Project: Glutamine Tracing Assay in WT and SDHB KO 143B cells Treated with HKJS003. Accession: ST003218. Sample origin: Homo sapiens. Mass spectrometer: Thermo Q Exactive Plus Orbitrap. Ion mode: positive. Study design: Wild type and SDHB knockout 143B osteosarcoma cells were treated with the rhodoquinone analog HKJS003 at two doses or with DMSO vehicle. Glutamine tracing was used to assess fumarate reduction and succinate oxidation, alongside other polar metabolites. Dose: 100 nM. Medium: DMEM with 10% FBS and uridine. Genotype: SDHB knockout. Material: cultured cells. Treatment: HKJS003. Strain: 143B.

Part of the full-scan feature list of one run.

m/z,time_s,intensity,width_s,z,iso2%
108.081,283,3.5e4,80,-,-
158.030,283,3.3e4,6,-,-
284.331,283,3.1e4,22,-,-
376.102,283,2.3e4,22,-,-
137.046,285,3.9e5,20,-,-
175.087,285,1.9e5,14,-,-
333.177,285,8.9e4,10,-,-
366.152,285,6.8e4,10,-,-
146.118,285,5.8e4,26,-,-
259.077,285,4.1e4,26,-,-
122.085,285,3.3e4,47,-,-
105.063,285,3.1e4,19,-,-
182.081,285,2.9e4,12,-,-
163.076,285,2.7e4,45,-,-
171.076,286,3.7e5,19,1,-
152.022,286,1.9e5,10,-,-
291.049,286,7.3e4,14,-,-
142.159,286,4.4e4,36,-,-
250.043,286,4.2e4,9,-,-
82.066,286,3.4e4,13,-,-
104.037,286,2.6e4,20,-,-
215.139,288,1.6e5,19,-,-
325.154,288,1.6e5,14,-,-
275.075,288,1.5e5,16,-,-
155.093,288,7.2e4,13,-,-
405.200,288,6.5e4,59,-,-
133.099,288,4.7e4,16,-,-
245.150,288,4.2e4,25,-,-
105.069,288,3.5e4,10,-,-
74.061,289,3.5e5,35,-,-
91.055,289,3.2e5,7,-,-
114.062,289,3.0e5,9,-,-
237.087,289,2.5e5,16,-,-
101.071,289,6.5e4,25,-,-
114.074,289,5.3e4,13,-,-
476.307,289,4.4e4,23,-,-
114.106,289,4.3e4,12,-,-
215.158,289,4.1e4,29,-,-
221.074,289,3.4e4,16,-,-
339.141,289,3.3e4,9,-,-
195.088,290,1.1e5,121,-,-
259.069,290,9.4e4,11,-,-
345.087,290,5.6e4,16,-,-
129.067,290,4.4e4,17,-,-
84.045,290,3.6e4,29,-,-
218.093,292,2.5e5,19,-,-
214.099,292,8.3e4,11,-,-
226.082,292,7.5e4,14,-,-
106.066,292,4.9e4,16,-,-
136.064,292,3.7e4,17,-,-
188.068,293,3.7e5,13,-,-
267.059,293,2.8e5,10,-,-
89.055,293,2.7e5,14,-,-
454.120,293,2.7e5,19,1,-
178.087,293,2.6e5,13,-,-
102.047,293,1.7e5,13,-,-
244.064,293,1.7e5,16,-,-
196.111,293,1.7e5,11,-,-
119.073,293,1.5e5,13,-,-
161.108,293,1.3e5,10,-,-
478.147,293,1.3e5,9,-,-
77.039,293,1.1e5,7,-,-
350.121,293,1.1e5,16,-,-
298.115,293,1.0e5,10,-,-
746.605,293,8.8e4,16,1,-
318.300,293,7.5e4,16,-,-
548.298,293,7.3e4,10,-,-
275.103,293,6.5e4,13,-,-
219.033,293,6.4e4,14,-,-
87.092,293,6.2e4,181,-,-
170.093,293,5.4e4,9,-,-
141.102,293,4.9e4,82,-,-
104.062,293,4.9e4,10,-,-
377.229,293,4.7e4,87,-,-
97.108,293,3.4e4,7,-,-
96.064,293,3.3e4,27,-,-
449.010,295,1.3e5,9,-,-
105.070,295,1.3e5,9,-,-
132.081,295,1.2e5,10,-,-
404.218,295,1.1e5,9,-,-
786.600,295,1.1e5,14,1,-
172.076,295,9.2e4,16,-,-
93.070,295,8.9e4,11,-,-
304.059,295,7.8e4,17,-,-
109.076,295,7.6e4,19,-,-
387.085,295,6.5e4,13,-,-
421.138,295,5.8e4,20,-,-
155.118,295,5.1e4,43,-,-
124.041,295,4.5e4,27,-,-
87.056,295,4.1e4,26,-,-
237.196,295,3.7e4,25,-,-
158.118,296,3.8e5,16,-,-
148.076,296,2.8e5,11,-,-
194.085,296,1.6e5,20,-,-
261.121,296,1.2e5,25,-,-
255.145,296,1.0e5,13,-,-
113.035,296,8.9e4,16,-,-
397.111,296,8.9e4,20,-,-
614.484,296,8.0e4,22,-,-
213.094,296,6.5e4,19,-,-
